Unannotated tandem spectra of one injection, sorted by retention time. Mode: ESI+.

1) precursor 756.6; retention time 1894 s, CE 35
|mass/charge|Relative|
|---|---|
|333.4|16|
|469.1|45|
|478.4|100|
|496.2|66|
|500.3|73|
|563.4|8|
|564.1|8|
|580.0|7|
|593.3|18|
|594.5|29|
|601.3|16|
|611.4|83|
|642.4|9|
|674.8|8|
|676.7|13|
|678.3|19|
|682.4|11|
|710.1|35|

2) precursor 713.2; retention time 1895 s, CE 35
|mass/charge|Relative|
|---|---|
|260.1|7|
|303.2|2|
|328.1|5|
|331.0|3|
|345.0|2|
|346.1|4|
|353.0|8|
|361.1|100|

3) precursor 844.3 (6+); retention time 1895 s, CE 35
|mass/charge|Relative|
|---|---|
|602.7|6|
|628.7|8|
|676.3|4|
|677.4|6|
|685.5|18|
|696.6|4|
|715.4|4|
|732.9|10|
|734.0|4|
|742.0|42|
|742.9|5|
|790.7|12|
|814.4|67|
|816.7|4|
|877.8|21|
|891.0|5|
|895.3|91|
|903.6|22|
|904.4|4|
|910.6|9|
|923.6|9|
|947.3|5|
|951.8|9|
|972.9|17|
|973.8|4|
|987.5|8|
|991.9|50|
|1029.6|7|
|1060.5|4|
|1072.2|10|
|1080.0|4|
|1085.6|100|
|1123.4|6|
|1193.3|20|
|1194.0|4|
|1482.6|7|

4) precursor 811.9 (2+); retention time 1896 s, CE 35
|mass/charge|Relative|
|---|---|
|308.3|2|
|665.9|4|
|666.7|12|
|680.1|21|
|680.9|41|
|682.0|2|
|722.6|4|
|723.4|10|
|724.1|3|
|728.2|3|
|729.0|3|
|736.7|31|
|737.4|100|
|789.0|21|
|793.9|6|
|794.5|3|
|802.6|2|
|995.3|3|
|996.4|2|
|1065.4|2|
|1066.5|4|
|1067.5|4|
|1164.5|5|
|1165.6|11|
|1166.6|12|
|1167.6|2|
|1221.6|3|
|1222.6|5|
|1223.6|6|

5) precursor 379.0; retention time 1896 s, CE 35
|mass/charge|Relative|
|---|---|
|310.0|32|
|310.9|100|

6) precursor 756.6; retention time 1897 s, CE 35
|mass/charge|Relative|
|---|---|
|478.3|100|
|496.0|76|
|496.7|27|
|500.3|38|
|515.6|18|
|562.5|24|
|573.6|22|
|580.6|16|
|598.5|7|
|600.4|67|
|601.3|17|
|609.2|45|
|710.4|30|
|713.3|23|

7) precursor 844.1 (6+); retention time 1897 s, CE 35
|mass/charge|Relative|
|---|---|
|602.7|4|
|629.0|11|
|676.2|8|
|677.1|6|
|685.3|20|
|686.3|5|
|715.3|10|
|729.3|4|
|733.0|14|
|742.0|50|
|743.0|5|
|790.6|8|
|791.4|6|
|814.5|76|
|877.7|13|
|891.0|4|
|895.2|87|
|896.0|10|
|903.3|13|
|904.0|7|
|910.8|10|
|923.1|4|
|923.8|13|
|951.5|9|
|952.2|9|
|972.8|34|
|987.4|5|
|988.1|5|
|991.3|15|
|992.0|46|
|1029.8|5|
|1072.3|12|
|1085.6|100|
|1122.9|4|
|1193.3|15|
|1482.7|6|

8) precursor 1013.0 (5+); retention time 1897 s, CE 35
|mass/charge|Relative|
|---|---|
|478.9|3|
|536.2|5|
|575.8|4|
|578.1|2|
|592.8|6|
|629.3|2|
|633.3|2|
|640.8|4|
|676.9|3|
|685.6|14|
|702.0|2|
|706.3|6|
|733.5|5|
|742.3|13|
|775.4|2|
|851.3|2|
|895.5|15|
|923.6|3|
|1085.2|11|
|1114.5|5|
|1144.3|2|
|1150.3|2|
|1193.4|100|
|1194.1|3|
|1195.3|3|
|1206.4|3|
|1231.3|10|
|1256.4|2|
|1267.3|3|
|1268.8|8|
|1365.7|2|
|1368.9|3|
|1483.3|2|
|1628.8|2|
|1903.2|2|

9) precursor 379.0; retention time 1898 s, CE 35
|mass/charge|Relative|
|---|---|
|310.0|29|
|311.0|100|

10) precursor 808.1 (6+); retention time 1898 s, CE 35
|mass/charge|Relative|
|---|---|
|602.7|6|
|628.8|7|
|662.6|4|
|675.5|4|
|676.1|4|
|676.8|7|
|685.3|8|
|686.0|6|
|718.0|6|
|732.9|6|
|741.9|21|
|742.6|8|
|759.9|73|
|760.7|4|
|767.2|9|
|780.4|4|
|788.3|5|
|790.5|5|
|840.7|30|
|842.6|8|
|846.8|10|
|847.4|11|
|869.0|5|
|894.9|4|
|900.3|20|
|903.6|23|
|906.5|3|
|919.1|37|
|919.9|6|
|963.0|5|
|963.9|3|
|988.1|3|
|1012.9|100|
|1050.8|6|
|1120.4|10|
|1121.1|7|

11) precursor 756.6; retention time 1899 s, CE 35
|mass/charge|Relative|
|---|---|
|290.1|6|
|311.0|6|
|320.6|7|
|437.4|8|
|443.6|5|
|478.3|23|
|496.3|100|
|500.2|17|
|515.1|36|
|553.9|50|
|564.1|6|
|576.4|4|
|594.2|13|
|599.7|23|
|600.6|29|
|601.7|29|
|609.3|5|
|624.6|13|
|627.5|13|
|652.5|51|
|666.6|16|
|691.6|5|
|693.8|13|
|710.2|5|
|737.9|53|

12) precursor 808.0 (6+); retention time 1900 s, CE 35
|mass/charge|Relative|
|---|---|
|602.7|11|
|628.8|7|
|676.6|5|
|685.3|13|
|686.1|6|
|696.4|9|
|718.4|5|
|732.8|6|
|733.6|6|
|741.7|16|
|742.4|11|
|759.9|76|
|760.6|7|
|767.3|8|
|780.3|4|
|788.1|9|
|790.4|4|
|791.1|7|
|838.0|6|
|840.6|17|
|841.3|7|
|846.8|12|
|847.5|7|
|869.0|11|
|900.0|13|
|900.8|6|
|903.5|25|
|904.4|7|
|919.2|51|
|956.7|5|
|963.7|5|
|987.7|7|
|1013.0|100|
|1050.7|9|
|1072.6|5|
|1120.7|19|

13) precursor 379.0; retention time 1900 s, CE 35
|mass/charge|Relative|
|---|---|
|310.0|34|
|311.0|100|

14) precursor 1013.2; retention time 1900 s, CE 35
|mass/charge|Relative|
|---|---|
|507.4|7|
|607.4|15|
|628.6|14|
|642.4|6|
|669.9|27|
|672.0|11|
|676.7|98|
|688.9|12|
|733.5|36|
|742.0|100|
|742.7|5|
|797.0|47|
|863.6|14|
|873.5|13|
|883.6|10|
|923.7|37|
|973.6|11|

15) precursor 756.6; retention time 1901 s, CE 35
|mass/charge|Relative|
|---|---|
|327.1|9|
|388.7|10|
|478.3|27|
|496.2|100|
|500.4|66|
|510.2|10|
|518.2|18|
|521.1|41|
|536.8|17|
|539.5|13|
|540.8|36|
|551.3|8|
|571.7|13|
|584.2|24|
|599.6|14|
|600.4|22|
|601.5|11|
|609.0|16|
|614.0|5|
|644.5|8|
|674.7|22|
|703.0|10|
|710.0|4|
|724.2|14|
|738.1|24|
|741.1|17|
|747.0|21|

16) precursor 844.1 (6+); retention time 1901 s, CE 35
|mass/charge|Relative|
|---|---|
|620.2|7|
|671.6|5|
|672.5|4|
|676.3|4|
|677.3|9|
|685.2|23|
|686.0|5|
|715.1|7|
|733.9|6|
|742.0|42|
|743.0|5|
|753.0|6|
|790.5|10|
|791.4|6|
|814.5|73|
|877.6|7|
|878.3|7|
|895.3|100|
|896.0|13|
|903.3|12|
|904.0|12|
|910.8|12|
|923.6|25|
|947.5|5|
|951.8|12|
|972.7|25|
|987.6|8|
|991.3|15|
|992.0|41|
|1029.5|5|
|1072.4|14|
|1073.3|4|
|1085.6|96|
|1123.2|5|
|1193.2|11|
|1193.8|5|

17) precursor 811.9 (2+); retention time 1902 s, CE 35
|mass/charge|Relative|
|---|---|
|308.3|2|
|666.2|9|
|667.0|13|
|680.1|25|
|680.9|46|
|722.9|11|
|723.5|15|
|728.1|5|
|729.0|3|
|736.7|38|
|737.4|100|
|788.8|19|
|789.5|5|
|794.1|15|
|794.9|2|
|802.6|3|
|995.5|2|
|996.4|4|
|1065.4|3|
|1066.5|5|
|1067.5|5|
|1164.5|8|
|1165.5|9|
|1166.5|15|
|1167.5|3|
|1221.6|3|
|1222.6|6|
|1223.6|7|

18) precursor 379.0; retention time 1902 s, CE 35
|mass/charge|Relative|
|---|---|
|310.1|39|
|311.0|100|

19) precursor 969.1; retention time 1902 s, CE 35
|mass/charge|Relative|
|---|---|
|632.6|10|
|733.4|44|
|742.9|62|
|777.9|100|
|853.5|17|
|950.3|19|

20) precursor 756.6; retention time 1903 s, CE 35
|mass/charge|Relative|
|---|---|
|308.9|15|
|496.5|56|
|500.4|100|
|502.8|6|
|518.4|23|
|573.5|20|
|585.5|20|
|600.6|25|
|601.6|21|
|627.1|8|
|635.4|24|
|671.4|18|
|676.9|31|
|679.0|63|
|684.4|16|
|702.9|21|
|710.2|38|
|719.2|17|
|742.2|42|

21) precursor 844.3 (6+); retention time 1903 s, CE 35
|mass/charge|Relative|
|---|---|
|602.9|6|
|628.8|8|
|676.6|9|
|685.4|28|
|727.6|4|
|733.0|15|
|742.0|52|
|781.7|6|
|790.6|14|
|814.5|80|
|815.4|9|
|816.9|4|
|877.6|13|
|878.3|4|
|891.0|5|
|894.6|8|
|895.3|100|
|903.3|10|
|903.9|10|
|911.1|17|
|923.4|17|
|951.7|16|
|972.8|31|
|987.6|8|
|991.8|75|
|997.9|5|
|1007.0|4|
|1015.8|6|
|1072.3|10|
|1073.2|5|
|1085.1|21|
|1085.7|85|
|1123.0|7|
|1193.3|21|
|1194.2|5|
|1482.7|6|

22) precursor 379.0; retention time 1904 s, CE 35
|mass/charge|Relative|
|---|---|
|310.0|33|
|311.0|100|

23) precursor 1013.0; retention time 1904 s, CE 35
|mass/charge|Relative|
|---|---|
|482.6|47|
|556.7|22|
|733.0|74|
|741.7|100|
|742.4|57|
|880.9|39|
|995.2|52|
|1001.5|16|

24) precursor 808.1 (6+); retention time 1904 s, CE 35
|mass/charge|Relative|
|---|---|
|602.8|10|
|619.8|5|
|629.0|6|
|676.5|8|
|685.4|26|
|696.4|10|
|718.0|11|
|733.0|6|
|733.8|7|
|741.7|27|
|742.5|15|
|759.9|98|
|767.2|7|
|780.5|11|
|788.0|8|
|790.5|15|
|840.7|38|
|842.5|9|
|846.8|10|
|847.5|23|
|869.0|6|
|900.1|19|
|901.1|6|
|903.4|24|
|904.2|6|
|919.1|54|
|920.0|6|
|956.8|8|
|963.6|8|
|987.6|7|
|1012.7|100|
|1013.3|28|
|1050.5|10|
|1120.6|20|
|1121.3|8|
|1483.6|5|

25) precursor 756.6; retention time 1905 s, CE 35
|mass/charge|Relative|
|---|---|
|353.4|55|
|478.3|33|
|480.5|30|
|496.2|100|
|500.6|13|
|513.2|30|
|517.9|10|
|573.4|17|
|594.1|20|
|600.4|100|
|601.7|15|
|609.0|26|
|672.8|13|
|680.8|27|
|694.8|13|
|713.3|8|
|736.8|15|
|737.5|9|
|738.6|25|

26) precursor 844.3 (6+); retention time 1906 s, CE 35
|mass/charge|Relative|
|---|---|
|602.4|6|
|628.8|4|
|676.3|7|
|677.4|5|
|685.4|29|
|715.4|9|
|718.8|7|
|732.8|9|
|742.1|49|
|790.6|9|
|814.3|97|
|815.4|7|
|877.6|19|
|895.1|92|
|896.1|5|
|897.0|7|
|903.4|23|
|904.2|7|
|910.7|10|
|923.5|15|
|947.4|5|
|951.7|12|
|972.6|19|
|973.4|5|
|987.6|9|
|991.7|65|
|1015.8|13|
|1029.3|7|
|1053.0|5|
|1072.3|9|
|1073.3|5|
|1085.5|100|
|1123.3|9|
|1193.4|17|
|1482.8|5|
|1483.7|5|

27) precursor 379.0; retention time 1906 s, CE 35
|mass/charge|Relative|
|---|---|
|310.0|40|
|311.0|100|

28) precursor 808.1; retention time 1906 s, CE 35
|mass/charge|Relative|
|---|---|
|324.2|2|
|492.2|3|
|565.0|9|
|603.0|11|
|605.2|4|
|620.5|4|
|628.8|9|
|649.9|4|
|658.5|3|
|668.2|2|
|671.1|2|
|676.2|5|
|677.1|3|
|679.9|3|
|685.2|19|
|686.0|5|
|696.4|8|
|697.2|4|
|715.7|7|
|718.4|4|
|733.0|12|
|734.1|10|
|742.0|48|
|742.9|7|
|755.4|10|
|759.9|100|
|761.0|8|
|762.2|7|
|767.3|9|
|768.0|6|
|770.9|2|
|780.4|8|
|788.0|9|
|788.9|2|
|790.4|7|
|791.4|11|

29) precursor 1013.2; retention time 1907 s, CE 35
|mass/charge|Relative|
|---|---|
|314.2|3|
|372.8|43|
|575.5|8|
|585.4|12|
|632.5|7|
|633.4|16|
|676.8|100|
|685.6|8|
|688.7|32|
|728.3|17|
|733.1|42|
|741.7|96|
|742.6|89|
|745.9|7|
|850.2|9|
|881.3|15|
|895.1|34|
|896.0|16|
|906.7|22|
|923.5|7|
|957.0|13|
|985.4|25|

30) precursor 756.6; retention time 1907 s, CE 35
|mass/charge|Relative|
|---|---|
|241.1|11|
|370.2|16|
|478.3|100|
|496.3|74|
|500.6|49|
|518.1|15|
|535.2|5|
|573.3|28|
|575.7|14|
|599.2|27|
|601.5|26|
|609.2|66|
|616.7|5|
|639.1|9|
|643.2|22|
|644.7|7|
|668.3|21|
|710.0|18|
|712.3|4|
|724.6|7|
|743.7|11|
|746.0|21|

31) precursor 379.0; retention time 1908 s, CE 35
|mass/charge|Relative|
|---|---|
|310.0|35|
|311.0|100|

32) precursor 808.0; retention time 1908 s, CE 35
|mass/charge|Relative|
|---|---|
|287.0|4|
|527.6|5|
|602.5|19|
|605.1|5|
|619.8|4|
|628.7|8|
|629.9|4|
|635.6|4|
|642.0|5|
|647.0|5|
|662.4|6|
|663.1|4|
|671.7|4|
|676.3|6|
|685.3|27|
|686.1|6|
|696.3|7|
|697.1|7|
|707.0|5|
|718.4|4|
|733.0|5|
|733.6|7|
|734.8|4|
|741.9|49|
|742.6|20|
|755.3|5|
|759.9|100|
|760.9|8|
|762.5|5|
|764.0|4|
|767.2|22|
|768.5|4|
|778.1|4|
|780.3|18|
|788.6|7|
|790.5|24|

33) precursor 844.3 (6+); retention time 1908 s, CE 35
|mass/charge|Relative|
|---|---|
|628.7|9|
|634.8|8|
|671.7|4|
|676.5|11|
|677.4|4|
|678.3|4|
|685.3|17|
|696.5|4|
|715.3|11|
|732.9|11|
|742.0|36|
|790.3|7|
|791.0|5|
|814.4|84|
|815.8|5|
|877.7|16|
|895.1|76|
|896.0|9|
|903.4|15|
|904.1|9|
|910.8|11|
|923.3|22|
|947.4|7|
|951.5|10|
|952.1|7|
|972.7|14|
|987.7|14|
|991.8|54|
|992.8|7|
|1015.6|5|
|1029.2|5|
|1072.0|8|
|1072.8|8|
|1085.5|100|
|1193.3|12|
|1482.7|5|

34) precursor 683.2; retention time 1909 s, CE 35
|mass/charge|Relative|
|---|---|
|260.0|5|
|270.1|2|
|281.1|2|
|297.9|4|
|315.1|9|
|316.0|3|
|331.1|100|
|353.1|4|

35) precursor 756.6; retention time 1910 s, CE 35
|mass/charge|Relative|
|---|---|
|317.5|7|
|472.5|6|
|478.3|57|
|494.2|21|
|496.4|100|
|500.4|73|
|573.6|35|
|576.6|48|
|601.2|38|
|658.1|26|
|710.0|22|
|722.1|69|
|728.3|13|
|733.3|64|
|738.4|8|

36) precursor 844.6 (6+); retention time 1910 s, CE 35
|mass/charge|Relative|
|---|---|
|527.4|5|
|628.8|5|
|676.6|13|
|677.6|4|
|685.5|24|
|715.2|6|
|729.9|6|
|733.0|13|
|741.8|35|
|742.5|18|
|790.7|10|
|791.5|4|
|814.6|62|
|815.7|4|
|877.9|18|
|894.7|4|
|895.4|100|
|896.8|8|
|903.2|8|
|904.1|13|
|910.7|9|
|923.6|18|
|947.5|4|
|951.8|19|
|972.9|18|
|987.8|7|
|991.4|7|
|992.0|39|
|1029.7|5|
|1072.7|7|
|1073.5|4|
|1085.1|11|
|1085.8|92|
|1123.5|7|
|1193.3|14|
|1482.7|4|

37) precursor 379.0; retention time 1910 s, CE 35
|mass/charge|Relative|
|---|---|
|310.0|35|
|311.0|100|

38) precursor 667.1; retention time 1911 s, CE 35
|mass/charge|Relative|
|---|---|
|230.2|2|
|269.1|5|
|305.2|2|
|323.1|12|
|330.1|8|
|345.0|100|

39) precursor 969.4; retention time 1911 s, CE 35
|mass/charge|Relative|
|---|---|
|550.3|7|
|618.6|14|
|620.4|62|
|630.0|66|
|641.9|24|
|685.8|70|
|737.6|19|
|741.8|25|
|821.9|100|
|823.2|24|
|828.2|7|
|925.4|11|
|938.9|35|
|951.2|15|
|953.6|24|

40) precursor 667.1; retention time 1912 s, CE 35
|mass/charge|Relative|
|---|---|
|230.1|3|
|269.0|4|
|305.0|3|
|323.0|13|
|330.2|10|
|345.1|100|

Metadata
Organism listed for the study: Spinacia oleracea
Mass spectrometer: LTQ-FT (Thermo Fisher Scientific)
Sample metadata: organism: Spinacia oleracea; tissue: leaf; cultivar: Wasesaradaakari
Study: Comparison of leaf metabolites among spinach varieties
